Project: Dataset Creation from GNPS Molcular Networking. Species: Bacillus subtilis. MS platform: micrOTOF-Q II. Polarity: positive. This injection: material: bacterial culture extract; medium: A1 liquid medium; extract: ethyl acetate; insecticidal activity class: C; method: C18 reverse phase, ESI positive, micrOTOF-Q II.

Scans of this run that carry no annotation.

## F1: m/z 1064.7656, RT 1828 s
(101.058, 69) (102.071, 2) (295.223, 2) (304.222, 2) (308.281, 2) (357.145, 2) (423.332, 2) (429.244, 2)
(445.191, 2) (479.272, 3) (488.096, 2) (491.290, 2) (494.390, 2) (537.373, 2) (589.260, 2) (671.326, 2)
(681.625, 2) (755.605, 2) (1047.704, 3) (1048.753, 2) (1050.668, 2) (1064.761, 100)

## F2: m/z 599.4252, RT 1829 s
(91.054, 3) (133.084, 2) (265.245, 2) (301.270, 3) (305.244, 5) (309.279, 100) (310.284, 22) (311.190, 4)
(311.285, 4) (323.206, 2) (335.264, 2) (353.213, 2) (353.307, 3) (397.244, 2) (415.260, 3) (441.261, 2)
(585.448, 3) (597.390, 3)

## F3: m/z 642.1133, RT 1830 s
(111.114, 7) (117.089, 6) (133.088, 6) (283.259, 70) (284.270, 10) (301.268, 12) (309.232, 6) (311.178, 10)
(311.290, 11) (313.312, 13) (341.771, 7) (357.329, 12) (429.274, 6) (441.287, 6) (459.280, 8) (479.295, 6)
(483.377, 6) (491.294, 19) (492.314, 6) (625.462, 8) (639.608, 8) (640.589, 100)

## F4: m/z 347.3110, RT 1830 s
(93.076, 4) (96.076, 8) (105.078, 12) (107.002, 2) (107.083, 7) (107.964, 3) (108.042, 100) (126.050, 11)
(130.051, 9) (138.095, 14) (139.057, 12) (218.940, 7) (261.135, 7) (272.790, 3) (285.212, 9) (299.265, 8)
(302.059, 11) (316.150, 9) (328.132, 7) (345.222, 4) (345.378, 7)

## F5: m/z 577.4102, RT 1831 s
(91.051, 7) (95.080, 7) (115.071, 12) (117.089, 19) (133.082, 9) (284.255, 7) (289.202, 8) (291.214, 9)
(309.280, 100) (310.284, 28) (349.248, 10) (367.260, 14) (387.251, 8) (407.306, 12) (425.327, 6) (441.318, 9)
(479.272, 6) (483.347, 10) (485.289, 6) (531.411, 6) (543.405, 6) (575.338, 10)

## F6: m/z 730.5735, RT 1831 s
(101.055, 4) (107.081, 4) (133.097, 4) (285.225, 4) (287.231, 4) (305.245, 6) (338.116, 6) (353.231, 6)
(369.268, 5) (479.300, 6) (500.345, 5) (517.312, 29) (518.306, 5) (591.497, 4) (648.469, 4) (711.470, 4)
(712.467, 6) (713.516, 4) (715.506, 8) (727.495, 7) (728.546, 12) (730.566, 100)

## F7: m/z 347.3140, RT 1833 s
(97.096, 15) (101.063, 11) (104.081, 18) (107.078, 19) (108.043, 100) (109.043, 19) (125.095, 17) (126.068, 25)
(138.103, 19) (272.269, 11) (289.091, 8) (304.270, 20) (307.206, 12) (312.294, 12) (330.281, 13) (331.237, 9)
(333.192, 11) (335.017, 3) (343.804, 6) (343.963, 7) (345.218, 26)

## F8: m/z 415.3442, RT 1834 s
(95.085, 9) (97.061, 18) (99.074, 16) (105.064, 10) (107.084, 10) (121.061, 12) (271.169, 10) (275.192, 9)
(277.210, 87) (278.247, 15) (281.201, 18) (295.227, 100) (302.103, 83) (347.312, 25) (365.305, 95) (366.302, 9)
(379.310, 11) (380.327, 19) (383.306, 12) (397.289, 10) (398.311, 18) (413.311, 100)

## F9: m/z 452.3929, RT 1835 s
(107.078, 3) (133.087, 11) (135.118, 2) (285.275, 8) (329.301, 6) (330.313, 2) (347.315, 3) (391.334, 7)
(392.344, 2) (408.253, 2) (435.369, 100) (436.369, 26) (437.377, 3) (450.313, 3)

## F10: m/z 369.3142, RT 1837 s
(91.048, 30) (95.096, 40) (101.056, 28) (105.065, 36) (109.097, 68) (154.155, 37) (263.235, 70) (280.066, 28)
(281.241, 66) (295.370, 29) (299.257, 77) (301.224, 34) (308.255, 29) (315.274, 31) (319.316, 68) (324.322, 57)
(326.165, 39) (333.295, 39) (334.189, 28) (351.316, 100) (353.306, 49) (367.248, 65)

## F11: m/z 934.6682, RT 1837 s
(105.066, 38) (109.103, 43) (120.088, 41) (248.051, 43) (278.273, 43) (283.243, 49) (284.263, 48) (285.265, 64)
(321.242, 42) (327.205, 39) (330.123, 46) (409.326, 100) (440.370, 49) (444.727, 51) (475.275, 37) (479.275, 49)
(495.332, 38) (519.308, 44) (535.338, 41) (540.549, 59) (550.410, 52) (662.194, 39)

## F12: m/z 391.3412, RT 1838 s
(95.088, 23) (103.054, 18) (109.101, 16) (115.033, 15) (119.087, 20) (121.026, 16) (121.096, 16) (122.054, 100)
(123.109, 22) (133.079, 28) (144.045, 13) (151.041, 14) (205.082, 17) (254.270, 18) (291.238, 15) (310.319, 17)
(333.227, 14) (357.188, 15) (357.289, 15) (372.222, 15) (373.306, 17) (389.240, 43)

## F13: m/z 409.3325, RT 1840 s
(107.070, 5) (133.087, 19) (195.122, 2) (285.279, 6) (329.297, 3) (347.314, 4) (391.342, 100) (392.343, 25)
(393.346, 4) (409.329, 85)

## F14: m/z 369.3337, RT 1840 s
(95.077, 80) (123.103, 52) (299.268, 55) (324.326, 93) (335.300, 60) (367.188, 100) (367.390, 55)

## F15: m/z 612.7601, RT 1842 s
(101.058, 9) (133.086, 16) (265.168, 9) (281.049, 7) (283.265, 21) (285.005, 9) (287.190, 7) (299.061, 20)
(309.190, 16) (313.306, 11) (353.210, 13) (355.071, 100) (356.072, 56) (357.068, 28) (357.337, 11) (373.081, 7)
(397.243, 12) (415.026, 9) (415.250, 13) (610.187, 14) (610.571, 39) (611.184, 15)

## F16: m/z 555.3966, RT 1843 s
(95.082, 4) (102.089, 7) (109.100, 6) (123.078, 3) (133.088, 4) (287.249, 6) (291.234, 11) (299.307, 3)
(305.250, 3) (309.280, 100) (310.280, 22) (311.292, 6) (353.219, 7) (371.096, 4) (371.238, 3) (373.245, 3)
(411.303, 4) (537.442, 7) (538.428, 3) (539.428, 6) (541.399, 4) (553.350, 7)

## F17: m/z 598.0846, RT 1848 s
(95.083, 29) (113.054, 34) (117.087, 45) (133.081, 97) (265.165, 28) (283.165, 31) (283.262, 68) (284.262, 29)
(304.265, 35) (309.191, 37) (309.277, 32) (313.304, 100) (315.283, 33) (327.210, 34) (339.703, 28) (357.332, 56)
(397.246, 52) (459.278, 28) (479.292, 36) (583.440, 50) (595.396, 31) (596.420, 82)

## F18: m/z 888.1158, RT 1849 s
(113.048, 27) (134.088, 33) (275.180, 40) (283.258, 100) (284.245, 46) (302.099, 44) (313.181, 26) (316.254, 35)
(381.229, 32) (393.297, 27) (415.228, 34) (418.138, 75) (424.302, 26) (430.330, 25) (443.272, 25) (465.849, 30)
(496.324, 26) (509.270, 24) (573.356, 25) (657.419, 29) (845.486, 26) (873.629, 24)

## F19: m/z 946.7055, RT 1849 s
(97.054, 37) (109.100, 35) (133.078, 39) (297.232, 38) (331.111, 38) (341.308, 32) (362.190, 75) (409.153, 36)
(409.309, 38) (410.283, 41) (447.288, 33) (459.323, 35) (474.312, 100) (476.411, 50) (501.259, 39) (540.302, 48)
(572.366, 71) (868.547, 37) (904.473, 38) (930.660, 53) (931.671, 36) (939.620, 34)

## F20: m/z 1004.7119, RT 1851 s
(133.089, 4) (309.279, 100) (310.278, 36) (311.283, 5) (647.661, 7) (648.664, 4) (809.720, 5) (810.723, 3)
(987.695, 3) (988.672, 5) (1004.711, 63)

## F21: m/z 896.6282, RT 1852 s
(136.060, 24) (300.275, 36) (301.276, 27) (313.272, 95) (314.278, 89) (315.282, 46) (325.320, 21) (414.854, 19)
(423.299, 32) (424.302, 32) (425.302, 24) (496.292, 44) (522.351, 35) (537.492, 39) (538.494, 100) (539.502, 78)
(552.557, 19) (556.478, 38) (557.533, 32) (608.508, 27) (645.350, 24) (659.345, 26)

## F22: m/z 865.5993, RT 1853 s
(111.113, 58) (113.064, 39) (117.086, 85) (133.097, 37) (187.994, 48) (221.134, 37) (309.282, 63) (313.211, 42)
(314.316, 80) (319.756, 50) (323.185, 39) (333.188, 80) (353.242, 46) (357.351, 38) (364.286, 50) (377.230, 43)
(386.316, 41) (393.267, 39) (415.261, 45) (425.326, 47) (459.775, 40) (859.562, 100)

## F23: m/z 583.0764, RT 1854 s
(117.089, 57) (133.086, 97) (265.167, 37) (283.178, 27) (283.258, 24) (287.158, 26) (309.190, 69) (313.307, 100)
(314.314, 30) (327.195, 22) (353.222, 73) (354.224, 20) (357.334, 56) (358.332, 20) (371.229, 95) (397.240, 58)
(441.263, 32) (503.305, 25) (547.336, 28) (580.545, 20) (581.407, 27) (581.559, 24)

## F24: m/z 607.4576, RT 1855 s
(117.091, 39) (262.190, 9) (281.047, 8) (283.265, 10) (291.217, 26) (292.223, 7) (299.063, 19) (300.058, 6)
(309.252, 8) (349.251, 19) (355.070, 100) (356.069, 10) (371.098, 6) (373.089, 7) (407.304, 21) (415.033, 8)
(419.004, 7) (465.353, 7) (479.287, 10) (483.359, 6) (489.046, 8) (605.376, 7)

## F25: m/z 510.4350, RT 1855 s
(117.089, 2) (284.334, 3) (301.272, 14) (309.283, 3) (493.391, 4) (508.349, 3) (508.420, 3) (508.577, 100)

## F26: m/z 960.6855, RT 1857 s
(93.075, 2) (105.069, 4) (115.068, 2) (121.103, 4) (131.067, 3) (133.079, 6) (309.280, 100) (310.280, 73)
(311.295, 5) (316.125, 2) (326.332, 3) (335.287, 4) (353.235, 3) (353.333, 2) (354.310, 3) (428.354, 3)
(460.225, 3) (483.782, 2) (943.678, 7) (944.643, 10) (945.665, 4) (960.689, 11)

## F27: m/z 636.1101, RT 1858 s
(95.079, 36) (109.092, 29) (133.087, 92) (265.166, 48) (266.119, 30) (283.261, 33) (298.175, 33) (309.194, 46)
(339.322, 60) (353.213, 68) (359.305, 43) (371.226, 39) (377.316, 100) (378.315, 49) (383.345, 77) (395.331, 32)
(396.340, 32) (459.286, 30) (617.417, 41) (618.435, 32) (633.549, 54) (634.428, 72)

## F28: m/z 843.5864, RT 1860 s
(117.085, 22) (133.086, 79) (269.282, 15) (295.688, 25) (296.186, 16) (313.317, 35) (318.206, 23) (319.769, 15)
(327.203, 16) (328.219, 21) (341.768, 20) (357.330, 35) (363.789, 19) (377.216, 27) (397.244, 18) (441.265, 23)
(722.956, 15) (835.072, 32) (835.560, 45) (836.076, 80) (836.565, 33) (843.583, 100)

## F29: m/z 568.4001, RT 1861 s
(107.077, 20) (113.056, 16) (117.089, 33) (119.079, 19) (133.084, 73) (265.166, 15) (287.166, 19) (298.342, 17)
(309.200, 39) (313.305, 56) (314.315, 15) (327.200, 25) (353.224, 18) (357.339, 47) (371.228, 62) (372.229, 22)
(377.224, 15) (397.252, 18) (415.262, 16) (459.269, 23) (565.598, 16) (566.619, 100)

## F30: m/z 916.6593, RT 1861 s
(133.088, 6) (274.200, 6) (284.173, 7) (303.949, 6) (309.279, 69) (310.279, 100) (311.286, 43) (312.283, 5)
(316.126, 7) (351.131, 5) (353.151, 7) (364.330, 5) (381.333, 6) (398.236, 5) (415.328, 6) (433.271, 5)
(435.087, 4) (476.350, 6) (742.503, 5) (814.090, 8) (901.629, 8) (902.658, 8)

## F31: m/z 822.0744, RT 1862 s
(111.123, 10) (113.063, 11) (133.087, 18) (265.163, 10) (275.181, 11) (310.176, 13) (311.732, 10) (333.188, 13)
(341.781, 15) (348.244, 10) (350.308, 9) (364.789, 11) (385.802, 15) (395.234, 12) (397.239, 10) (459.267, 10)
(612.481, 13) (637.880, 9) (701.937, 18) (813.546, 30) (814.040, 24) (822.072, 100)

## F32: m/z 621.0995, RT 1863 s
(111.114, 27) (133.085, 100) (265.169, 57) (279.218, 34) (283.250, 24) (287.164, 24) (295.291, 29) (309.185, 64)
(309.275, 64) (327.203, 23) (339.322, 52) (340.335, 41) (353.215, 32) (355.275, 23) (383.341, 31) (384.341, 25)
(393.215, 22) (397.236, 49) (399.253, 30) (441.263, 25) (485.305, 49) (503.299, 27)

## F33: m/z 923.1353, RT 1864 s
(95.088, 100) (101.061, 75) (133.080, 66) (263.236, 55) (295.203, 55) (340.216, 55) (344.124, 58) (352.311, 63)
(353.238, 58) (355.317, 87) (356.072, 64) (393.227, 72) (401.225, 69) (445.355, 64) (488.401, 75) (521.192, 61)
(611.327, 98) (650.518, 67) (746.401, 57) (799.716, 64) (844.634, 67) (908.527, 82)

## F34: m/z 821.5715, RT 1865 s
(117.093, 16) (133.085, 41) (265.172, 6) (274.183, 6) (295.693, 6) (309.189, 11) (313.306, 22) (314.320, 6)
(317.698, 7) (341.772, 8) (342.273, 5) (353.210, 7) (357.331, 16) (358.337, 8) (364.285, 8) (386.307, 5)
(397.241, 9) (813.053, 15) (813.550, 58) (814.057, 27) (814.564, 12) (821.570, 100)

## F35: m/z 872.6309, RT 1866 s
(92.052, 5) (101.053, 5) (110.130, 7) (117.074, 5) (309.277, 98) (310.282, 100) (311.287, 40) (314.191, 5)
(353.294, 6) (386.804, 7) (406.294, 6) (450.228, 6) (481.037, 5) (491.293, 6) (518.292, 5) (557.822, 5)
(617.446, 5) (687.256, 5) (693.628, 5) (856.579, 12) (857.592, 14) (872.625, 19)

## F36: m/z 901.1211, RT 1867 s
(95.083, 64) (114.071, 45) (133.091, 39) (261.057, 38) (309.202, 40) (313.295, 45) (353.250, 52) (354.212, 43)
(357.285, 49) (374.724, 48) (392.785, 40) (431.289, 46) (518.889, 47) (541.390, 48) (590.375, 42) (607.276, 41)
(642.460, 48) (821.542, 55) (822.608, 65) (824.014, 100) (826.648, 47) (886.564, 65)

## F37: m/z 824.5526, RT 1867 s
(95.077, 6) (254.132, 6) (270.709, 9) (291.747, 5) (292.705, 5) (294.241, 12) (309.281, 100) (310.285, 9)
(321.743, 6) (323.276, 6) (325.881, 6) (336.770, 11) (343.754, 9) (377.210, 7) (413.302, 6) (441.352, 10)
(458.324, 6) (497.366, 6) (806.586, 6) (809.589, 7) (811.579, 27) (816.545, 6)

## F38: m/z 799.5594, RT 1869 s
(117.092, 8) (131.066, 6) (133.087, 25) (265.162, 6) (295.697, 10) (309.189, 6) (313.306, 14) (341.774, 7)
(342.278, 6) (353.216, 6) (357.329, 13) (363.784, 7) (364.290, 5) (397.246, 5) (678.903, 6) (679.411, 4)
(791.046, 16) (791.550, 29) (792.047, 24) (792.534, 4) (793.514, 7) (799.553, 100)

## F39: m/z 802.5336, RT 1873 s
(133.089, 14) (292.721, 15) (307.204, 10) (313.306, 17) (314.738, 11) (323.243, 15) (333.194, 16) (355.267, 10)
(359.359, 10) (364.288, 30) (366.267, 9) (366.766, 12) (377.218, 12) (381.272, 14) (394.204, 9) (410.771, 11)
(455.281, 10) (485.317, 10) (523.461, 12) (591.343, 10) (745.411, 10) (802.531, 100)

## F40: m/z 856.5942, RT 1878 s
(97.093, 28) (109.098, 32) (111.120, 29) (123.122, 40) (133.083, 100) (287.144, 25) (296.192, 28) (309.187, 39)
(339.324, 66) (393.211, 29) (441.263, 25) (459.292, 30) (525.291, 25) (547.328, 24) (777.554, 60) (778.046, 81)
(782.515, 29) (848.565, 94) (849.083, 81) (849.600, 43) (850.111, 52) (851.041, 28)

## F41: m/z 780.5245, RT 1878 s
(133.086, 9) (254.149, 11) (278.214, 5) (309.278, 97) (313.297, 8) (314.726, 5) (322.243, 7) (333.177, 9)
(334.184, 5) (377.216, 17) (378.210, 5) (388.783, 5) (419.205, 8) (421.230, 9) (441.335, 7) (463.246, 5)
(569.327, 7) (573.397, 5) (745.432, 9) (767.547, 15) (772.002, 14) (780.519, 100)

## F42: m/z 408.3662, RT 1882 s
(97.094, 10) (103.079, 5) (111.114, 23) (113.133, 7) (117.093, 18) (118.095, 5) (127.144, 4) (129.090, 4)
(133.086, 9) (147.098, 5) (169.197, 7) (301.271, 100) (302.276, 21) (305.274, 7) (319.270, 4) (333.292, 3)
(359.311, 28) (360.318, 12) (391.345, 49) (392.349, 6) (393.357, 5) (406.280, 4)

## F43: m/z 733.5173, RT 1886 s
(117.088, 8) (133.085, 31) (265.164, 6) (295.687, 7) (309.191, 7) (313.312, 13) (317.706, 4) (319.760, 6)
(341.774, 10) (342.282, 4) (353.220, 5) (357.335, 12) (363.792, 5) (385.801, 5) (397.242, 4) (612.875, 8)
(613.379, 6) (725.004, 38) (725.502, 29) (726.007, 12) (726.509, 5) (733.514, 100)

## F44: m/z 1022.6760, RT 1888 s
(297.190, 5) (328.187, 13) (338.219, 6) (342.206, 8) (343.200, 4) (352.248, 16) (353.247, 7) (356.239, 7)
(370.256, 12) (396.263, 4) (441.276, 23) (442.276, 4) (451.307, 8) (465.334, 11) (469.320, 7) (483.342, 10)
(484.338, 4) (526.341, 4) (554.395, 4) (671.432, 10) (695.488, 5) (1022.675, 100)

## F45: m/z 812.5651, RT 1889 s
(95.081, 9) (97.099, 10) (109.106, 7) (111.117, 12) (117.087, 16) (133.086, 40) (265.160, 8) (309.194, 7)
(339.327, 17) (353.218, 7) (376.796, 7) (377.293, 8) (383.350, 14) (679.411, 10) (733.504, 7) (734.009, 8)
(804.051, 15) (804.556, 46) (805.048, 27) (805.553, 16) (807.024, 7) (812.565, 100)

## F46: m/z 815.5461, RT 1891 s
(117.089, 69) (133.085, 65) (252.160, 32) (335.237, 31) (337.717, 33) (349.180, 35) (357.242, 38) (357.749, 31)
(379.784, 35) (385.391, 38) (398.263, 41) (419.224, 33) (425.303, 33) (562.976, 41) (569.318, 42) (597.370, 35)
(600.435, 33) (677.474, 39) (738.489, 31) (744.527, 33) (799.609, 62) (815.554, 100)

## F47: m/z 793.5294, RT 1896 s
(95.083, 10) (97.100, 10) (103.035, 8) (108.048, 12) (375.244, 10) (393.216, 9) (401.787, 10) (415.257, 8)
(445.816, 10) (501.342, 9) (593.842, 9) (603.545, 14) (604.539, 77) (605.534, 37) (694.856, 9) (711.984, 11)
(714.017, 15) (744.490, 9) (784.512, 10) (785.045, 15) (790.426, 8) (793.530, 100)

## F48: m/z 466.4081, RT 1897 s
(108.067, 10) (109.095, 13) (117.090, 9) (118.090, 9) (131.101, 9) (133.086, 23) (225.883, 8) (283.181, 9)
(285.277, 76) (286.276, 10) (287.276, 8) (329.306, 28) (391.360, 11) (411.315, 15) (413.344, 14) (414.375, 9)
(429.331, 8) (431.375, 18) (432.388, 10) (449.377, 100) (450.379, 24) (464.357, 14)

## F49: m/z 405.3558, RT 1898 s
(105.066, 100) (107.076, 44) (111.023, 32) (113.121, 39) (119.082, 30) (130.079, 39) (133.051, 39) (135.086, 39)
(138.996, 38) (147.086, 36) (264.220, 36) (270.028, 38) (278.218, 51) (281.250, 34) (283.257, 100) (299.331, 30)
(329.305, 30) (348.133, 43) (388.193, 36) (389.304, 30) (390.304, 30) (403.314, 48)

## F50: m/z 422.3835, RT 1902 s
(103.078, 12) (105.081, 7) (111.119, 9) (113.131, 9) (133.079, 15) (135.108, 5) (151.099, 6) (209.145, 6)
(267.190, 7) (271.260, 32) (285.270, 8) (303.298, 7) (308.306, 9) (322.272, 6) (329.310, 49) (347.324, 18)
(362.297, 8) (376.421, 6) (387.334, 26) (405.358, 100) (406.362, 32) (407.360, 8)

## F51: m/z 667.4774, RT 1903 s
(89.055, 11) (117.089, 35) (133.085, 100) (134.088, 10) (177.113, 16) (265.163, 17) (295.693, 9) (309.191, 15)
(313.309, 42) (319.762, 9) (341.774, 13) (353.215, 12) (357.337, 30) (358.342, 9) (363.788, 10) (397.243, 13)
(546.840, 16) (547.337, 10) (658.962, 41) (659.466, 36) (659.966, 16) (667.477, 53)

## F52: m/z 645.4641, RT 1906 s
(117.090, 26) (133.085, 100) (265.164, 23) (309.189, 28) (313.310, 49) (314.312, 17) (327.195, 12) (341.775, 23)
(342.276, 14) (353.221, 21) (357.333, 49) (358.340, 12) (363.787, 12) (397.245, 23) (441.271, 14) (516.315, 18)
(524.827, 15) (635.382, 11) (636.948, 33) (637.452, 30) (637.952, 14) (645.463, 35)

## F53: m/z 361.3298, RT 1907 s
(95.097, 6) (98.090, 5) (105.031, 6) (108.046, 100) (111.075, 7) (113.126, 6) (126.056, 30) (130.049, 6)
(131.102, 14) (135.047, 5) (136.067, 6) (149.059, 6) (159.159, 6) (253.241, 6) (262.160, 5) (268.311, 6)
(302.085, 8) (315.295, 4) (327.268, 5) (343.219, 6) (345.242, 5) (347.317, 14)

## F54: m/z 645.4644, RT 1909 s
(89.056, 8) (111.114, 8) (117.089, 30) (131.070, 8) (133.085, 100) (134.088, 8) (177.114, 13) (265.163, 17)
(295.691, 7) (309.189, 16) (313.309, 42) (314.312, 7) (341.774, 11) (353.218, 16) (357.336, 27) (397.241, 11)
(524.824, 12) (525.323, 8) (636.953, 30) (637.449, 23) (637.953, 8) (645.467, 29)

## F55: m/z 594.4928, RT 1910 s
(102.122, 5) (105.067, 5) (111.031, 5) (117.088, 8) (133.097, 5) (145.124, 100) (146.128, 18) (289.238, 16)
(295.222, 5) (316.164, 5) (327.200, 7) (357.285, 5) (359.194, 5) (371.248, 5) (410.275, 5) (495.371, 5)
(559.493, 5) (562.311, 5) (577.460, 18) (579.475, 9) (591.353, 5) (592.338, 10)

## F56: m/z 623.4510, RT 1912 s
(97.097, 12) (117.088, 35) (133.085, 100) (265.163, 31) (289.234, 11) (309.191, 30) (313.309, 79) (314.315, 14)
(327.200, 11) (341.772, 14) (353.216, 26) (357.336, 49) (358.337, 12) (377.211, 12) (397.244, 19) (441.271, 11)
(494.290, 17) (502.815, 17) (503.311, 11) (614.936, 30) (615.436, 23) (623.446, 20)

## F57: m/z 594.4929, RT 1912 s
(101.067, 3) (109.101, 5) (133.085, 3) (145.122, 100) (146.127, 6) (289.237, 25) (290.252, 4) (308.280, 3)
(327.177, 3) (361.294, 14) (377.163, 3) (433.348, 5) (505.413, 4) (535.449, 4) (563.346, 4) (564.384, 4)
(577.447, 6) (578.480, 9) (579.492, 4) (591.698, 3) (592.404, 5) (592.554, 3)

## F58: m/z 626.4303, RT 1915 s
(89.056, 8) (111.115, 7) (117.090, 23) (131.067, 7) (133.085, 100) (134.088, 8) (177.113, 14) (265.165, 9)
(309.191, 12) (313.309, 23) (314.313, 8) (353.216, 9) (357.337, 17) (358.339, 8) (377.220, 5) (397.241, 7)
(503.312, 7) (614.933, 5) (615.440, 14) (623.452, 5) (623.954, 8) (626.435, 5)

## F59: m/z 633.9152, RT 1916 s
(117.091, 100) (133.084, 24) (284.143, 18) (285.137, 14) (291.219, 70) (292.227, 13) (308.224, 16) (313.306, 66)
(349.261, 54) (353.215, 26) (356.070, 16) (357.066, 13) (357.348, 21) (359.061, 13) (367.271, 21) (373.088, 16)
(407.305, 45) (465.342, 27) (479.285, 14) (625.394, 19) (631.369, 51) (632.385, 28)

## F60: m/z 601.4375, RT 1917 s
(89.056, 12) (97.096, 9) (111.112, 9) (117.088, 32) (133.086, 100) (177.113, 9) (265.166, 21) (283.176, 10)
(309.191, 25) (313.308, 50) (314.309, 14) (353.219, 28) (357.337, 45) (358.334, 11) (397.246, 19) (398.243, 10)
(441.272, 12) (472.280, 14) (507.425, 10) (591.357, 13) (592.915, 13) (593.419, 10)

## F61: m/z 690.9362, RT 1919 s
(89.054, 25) (95.080, 25) (109.116, 25) (117.088, 27) (262.129, 100) (283.268, 30) (284.149, 61) (301.713, 26)
(309.182, 40) (339.319, 46) (353.212, 65) (365.255, 26) (397.243, 27) (409.182, 29) (441.269, 33) (483.329, 31)
(503.297, 25) (557.291, 28) (673.351, 35) (682.435, 49) (683.435, 26) (688.517, 60)

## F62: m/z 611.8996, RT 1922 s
(95.084, 41) (117.094, 26) (121.092, 21) (133.089, 57) (262.126, 55) (271.253, 23) (309.271, 46) (310.272, 35)
(312.276, 20) (313.308, 52) (315.289, 21) (353.214, 29) (355.065, 38) (357.334, 29) (369.342, 45) (371.217, 19)
(415.263, 43) (431.357, 18) (441.256, 19) (479.297, 84) (595.473, 100) (609.386, 45)

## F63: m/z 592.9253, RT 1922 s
(101.057, 8) (108.075, 4) (113.077, 4) (117.090, 8) (279.198, 5) (283.187, 5) (291.215, 5) (294.201, 4)
(297.277, 100) (313.305, 5) (319.211, 5) (335.402, 4) (341.336, 8) (371.228, 7) (397.239, 8) (409.262, 6)
(469.721, 4) (575.370, 6) (579.456, 17) (585.287, 4) (590.410, 8) (591.417, 17)
